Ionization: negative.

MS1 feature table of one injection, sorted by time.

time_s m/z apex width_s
382 629.268 6.1e0 3
382 223.096 1.9e1 6
382 173.873 1.6e1 5
382 561.333 1.4e1 7
382 145.930 1.0e1 5
382 129.935 4.1e0 5
383 235.922 3.0e0 4
383 791.362 3.0e0 4
384 595.108 1.6e1 3
384 615.269 1.1e1 5
384 563.321 8.1e0 4
384 501.315 7.1e0 4
384 145.940 9.6e0 4
385 438.021 2.9e1 7
385 174.872 1.1e1 7
385 218.877 1.1e1 4
386 492.104 2.6e1 5
386 618.268 7.1e0 4
386 101.941 9.1e0 7
387 183.015 1.7e1 5
388 623.200 2.3e1 4
388 146.944 1.9e1 3
389 657.099 7.1e0 4
389 645.330 6.1e0 6
389 625.218 5.1e0 5
389 162.887 4.1e0 6
390 127.870 1.2e1 6
390 125.873 1.6e1 6
390 190.928 7.1e0 9
390 769.138 4.1e0 5
391 623.191 2.9e1 5
391 173.872 1.8e1 4
391 162.984 1.6e1 10
391 144.919 9.5e0 6
391 521.339 9.1e0 5
392 134.893 9.7e0 5
392 205.126 5.1e0 3
392 146.940 1.5e1 8
392 114.938 1.3e1 7
392 823.322 5.1e0 4
393 178.980 1.3e1 3
393 183.017 1.4e1 5
393 127.874 6.6e0 4
393 136.910 4.6e0 4
394 603.329 2.2e1 5
394 125.877 1.7e1 5
394 103.924 1.4e1 4
394 235.925 5.1e0 5
394 270.869 4.1e0 4
395 789.261 1.3e1 6
395 379.789 5.1e0 3
395 142.934 4.1e0 5
395 178.977 1.2e1 7
397 125.926 9.9e0 8
397 103.915 1.5e1 4
397 678.126 8.1e0 4
398 123.901 8.2e0 5
398 187.851 8.6e0 5
398 118.932 6.1e0 3
398 162.893 6.1e0 4
399 103.919 1.6e1 4
399 952.406 5.1e0 5
399 187.982 4.1e0 3
399 172.879 9.1e0 3
399 661.268 6.1e0 5
399 270.863 5.1e0 3
401 101.941 9.1e0 3
401 585.312 8.1e0 5
401 135.897 6.1e0 5
402 206.975 2.2e1 5
402 490.126 1.7e1 6
402 183.015 9.5e0 5
402 179.106 7.1e0 7
402 476.121 6.1e0 4
402 678.152 4.1e0 4
402 125.876 1.6e1 8
402 101.936 1.0e1 4
402 262.854 9.1e0 3
402 228.165 5.1e0 3
403 217.868 8.1e0 5
403 190.881 6.1e0 5
403 122.891 5.2e0 4
404 544.066 5.1e0 4
404 173.868 1.6e1 5
404 561.340 6.1e0 3
405 100.933 2.2e1 19
405 134.989 1.2e1 9
405 174.870 9.0e0 3
406 535.084 5.1e0 5
407 135.900 8.1e0 3
407 118.994 7.1e0 12
408 178.977 1.2e1 4
408 136.908 6.2e0 3
409 145.931 1.5e1 9
409 218.866 1.1e1 8
409 153.868 4.1e0 4
409 225.902 4.1e0 8
409 215.872 6.1e0 4
410 102.947 3.1e1 6
410 123.899 7.1e0 7
411 125.900 7.7e0 5
412 199.852 4.1e0 7
413 125.872 1.5e1 20
413 162.986 1.3e1 6
413 604.360 3.0e0 6
414 173.874 1.3e1 6
414 114.931 1.0e1 4
414 136.882 5.7e0 5
416 206.972 2.0e1 16
416 183.014 1.1e1 3
416 218.870 1.1e1 3
416 118.932 1.0e1 7
416 178.975 1.1e1 5
417 677.138 8.1e0 3
417 175.869 4.1e0 5
418 162.983 1.1e1 10
418 118.993 7.0e0 3
418 143.112 4.1e0 5
419 125.927 1.1e1 6
419 145.927 1.0e1 10
420 134.895 1.6e1 4
421 143.112 4.1e0 5
421 103.923 1.9e1 10
421 174.871 1.5e1 4
421 469.791 8.1e0 6
422 117.931 1.9e1 4
422 146.938 1.7e1 6
422 159.884 5.5e0 4
422 190.925 8.1e0 4
422 162.843 6.1e0 5
422 627.268 4.1e0 4
423 112.987 9.1e0 8
424 136.900 6.1e0 2
425 225.899 6.1e0 4
426 127.869 1.3e1 10
427 352.851 7.1e0 5
428 112.984 7.1e0 6
428 173.871 1.1e1 4
429 100.933 2.2e1 7
429 160.898 5.1e0 4
429 104.930 5.1e0 6
429 175.871 5.1e0 5
429 146.938 1.5e1 5
430 102.949 3.3e1 40
430 144.924 1.6e1 5
430 118.936 8.1e0 3
431 128.933 4.1e0 4
432 134.894 1.0e1 11
433 172.871 6.8e0 5
433 101.941 9.1e0 4
434 173.870 1.7e1 5
434 387.797 7.1e0 3
436 100.935 1.8e1 5
436 112.986 8.1e0 8
436 707.290 6.1e0 4
437 103.923 1.6e1 8
437 144.924 1.4e1 4
437 125.932 9.4e0 15
437 136.903 6.1e0 5
437 262.860 1.3e1 4
438 206.975 2.6e1 2
438 134.897 1.0e1 3
439 242.179 2.1e1 7
439 118.992 1.1e1 12
439 145.929 1.6e1 9
439 469.772 6.1e0 5
440 162.979 1.4e1 3
440 118.941 5.1e0 4
441 477.101 1.0e1 3
441 117.929 2.4e1 2
441 141.867 5.1e0 3
442 114.932 1.2e1 4
442 125.876 2.1e1 14
443 262.849 1.0e1 5
443 154.938 3.0e0 6
443 137.011 3.6e1 11
443 145.927 1.6e1 12
443 460.146 1.4e1 3
443 103.915 1.1e1 5
443 101.954 4.1e0 4
444 477.119 6.1e0 4
444 190.930 1.0e1 3
444 180.860 5.3e0 3
445 134.989 1.3e1 11
445 225.887 3.0e0 5
445 100.933 2.6e1 8
445 101.935 1.0e1 5
446 137.008 3.1e1 5
446 146.934 1.4e1 4
446 128.883 3.0e0 5
447 118.933 8.1e0 4
449 183.018 1.3e1 7
449 460.146 8.1e0 5
449 128.883 3.0e0 5
449 122.894 8.1e0 7
449 215.870 6.1e0 6
450 135.898 8.1e0 5
450 127.873 1.0e1 4
451 174.877 1.3e1 2
451 460.141 8.1e0 4
451 162.839 7.1e0 6
451 172.861 6.1e0 6
452 145.931 1.4e1 8
452 263.859 7.1e0 4
452 183.013 1.5e1 6
453 137.008 3.3e1 3
453 206.971 2.2e1 8
454 118.933 7.1e0 4
454 459.159 5.1e0 5
456 352.853 1.0e1 4
457 183.017 1.2e1 5
457 129.875 3.4e0 6
458 137.011 3.5e1 5
458 172.876 7.8e0 3
459 144.921 1.5e1 7
459 146.935 1.4e1 5
459 125.925 1.3e1 8
459 352.857 5.1e0 4
459 125.871 2.0e1 9
459 103.923 1.5e1 11
459 352.848 1.1e1 4
459 118.990 6.1e0 5
460 102.948 3.2e1 18
460 162.837 4.1e0 6
460 135.901 1.1e1 5
460 173.867 1.1e1 5
461 114.936 1.0e1 3
461 178.983 7.1e0 3
461 147.881 4.1e0 4
462 117.926 2.3e1 4
462 127.871 1.5e1 11
462 162.986 1.3e1 4
462 172.868 1.2e1 3
462 125.899 5.9e0 4
463 185.862 3.0e0 4
464 159.866 1.4e1 3
464 225.901 6.1e0 8
465 101.941 1.2e1 4
465 118.930 6.6e0 6
465 162.982 1.2e1 5
465 135.897 9.2e0 4
466 114.940 1.0e1 5
466 178.981 8.1e0 14
466 160.839 7.1e0 6
467 112.987 1.1e1 4
467 263.854 6.1e0 4
467 123.897 6.4e0 8
468 137.009 3.4e1 36
468 146.939 2.2e1 11
468 134.894 1.5e1 8
468 187.984 4.1e0 4
469 100.933 2.2e1 6
469 183.015 1.3e1 9
469 171.872 4.1e0 4
469 125.930 1.4e1 8
470 144.920 1.9e1 4
470 112.984 7.3e0 7
470 141.876 4.1e0 3
470 127.874 1.5e1 7
471 173.875 1.9e1 7
471 562.099 1.3e1 6
471 118.943 5.5e0 3
472 564.117 5.1e0 4
473 122.897 7.1e0 3
473 587.339 6.1e0 3
473 217.866 1.2e1 9
473 187.983 5.1e0 5
474 173.871 1.8e1 21
474 162.984 1.2e1 3
474 263.863 7.1e0 4
474 534.088 7.1e0 3
475 174.875 1.3e1 9
475 118.927 1.0e1 3
475 145.929 1.8e1 5
476 117.928 2.4e1 8
476 187.847 9.7e0 6
476 629.336 5.1e0 4
477 206.975 2.2e1 3
477 134.988 1.2e1 5
478 100.931 2.1e1 6
478 134.895 1.5e1 8
478 127.869 1.5e1 3
479 112.984 6.1e0 5
479 110.950 3.0e0 7
479 562.098 3.6e1 8
479 125.874 2.7e1 6
480 125.929 1.3e1 12
480 378.771 5.1e0 3
480 103.925 1.4e1 5
480 128.931 8.1e0 4
481 165.910 7.1e0 9
481 440.824 3.0e0 5
484 101.943 9.1e0 7
484 161.852 6.1e0 4
485 174.878 1.2e1 4
485 146.937 1.8e1 7
485 112.986 8.3e0 2
486 134.987 1.1e1 10
486 178.973 7.1e0 5
487 117.927 2.4e1 5
487 344.866 4.1e0 6
487 118.991 9.1e0 4
487 162.839 9.1e0 5
488 125.872 2.2e1 5
488 145.934 1.7e1 4
490 117.929 2.9e1 8
490 125.877 2.3e1 6
490 126.940 5.1e0 5
490 118.901 7.1e0 4
491 145.927 1.8e1 5
491 174.879 1.5e1 4
491 160.846 1.2e1 5
491 173.876 1.7e1 7
491 114.933 1.3e1 3
491 101.940 9.1e0 3
492 100.936 2.8e1 3
493 217.863 1.2e1 5
493 101.947 8.9e0 7
494 146.937 1.3e1 7
494 135.901 9.8e0 9
495 183.013 1.4e1 9
495 136.899 5.1e0 4
495 178.974 9.1e0 5
497 562.109 1.9e1 4
497 173.874 1.6e1 7
497 112.987 1.0e1 5
497 118.996 7.1e0 8
497 122.892 5.1e0 6
497 200.861 5.1e0 4
498 103.920 1.5e1 7
498 187.851 9.1e0 6
498 144.876 5.1e0 4
498 102.949 3.1e1 47
498 160.839 1.0e1 4
498 126.931 4.1e0 3
498 190.868 4.1e0 4
498 176.856 3.0e0 3
499 206.976 1.7e1 4
499 165.862 3.0e0 5
501 145.929 1.1e1 5
501 178.977 1.1e1 8
501 128.930 7.1e0 5
501 118.942 6.1e0 2
502 144.921 2.0e1 13
502 143.859 5.1e0 4
502 225.905 4.1e0 3
502 157.858 3.1e0 5
502 100.933 2.8e1 26
502 142.945 5.1e0 4
503 125.932 1.5e1 6
503 123.896 1.2e1 5
503 141.869 7.1e0 9
503 225.905 4.1e0 3
504 134.895 2.3e1 9
504 125.873 2.8e1 23
504 101.941 1.0e1 5
505 114.937 1.2e1 3
505 178.982 8.1e0 6
505 171.932 4.1e0 4
506 172.873 9.1e0 6
506 122.893 5.2e0 6
506 112.982 6.1e0 6
507 102.947 2.7e1 6
507 136.891 8.3e0 4
507 104.933 4.1e0 6
508 113.925 5.1e0 3
508 125.928 1.7e1 5
508 135.903 1.1e1 3
509 100.930 2.2e1 8
509 127.874 2.1e1 15
509 145.932 1.7e1 3
509 118.992 7.1e0 5
510 114.933 1.5e1 4
510 142.934 3.0e0 6
511 118.937 6.1e0 8
512 122.899 5.1e0 4
512 103.915 1.3e1 2
513 105.941 4.1e0 7
514 103.918 1.3e1 4
514 146.942 1.9e1 8
514 118.996 7.1e0 4
515 101.936 9.1e0 10
515 225.899 5.1e0 4
516 100.933 2.6e1 7
516 262.857 1.4e1 5
516 183.018 1.0e1 4
518 172.866 1.1e1 4
519 127.869 2.0e1 5
519 162.841 1.1e1 6
519 136.902 7.1e0 3
519 177.852 4.1e0 3
519 162.985 1.3e1 9
520 137.011 3.6e1 4
520 134.896 1.7e1 3
521 173.871 1.6e1 5
521 114.939 1.3e1 11
521 287.782 5.1e0 7
521 125.875 2.1e1 2
521 352.860 9.4e0 5
522 127.873 2.3e1 9
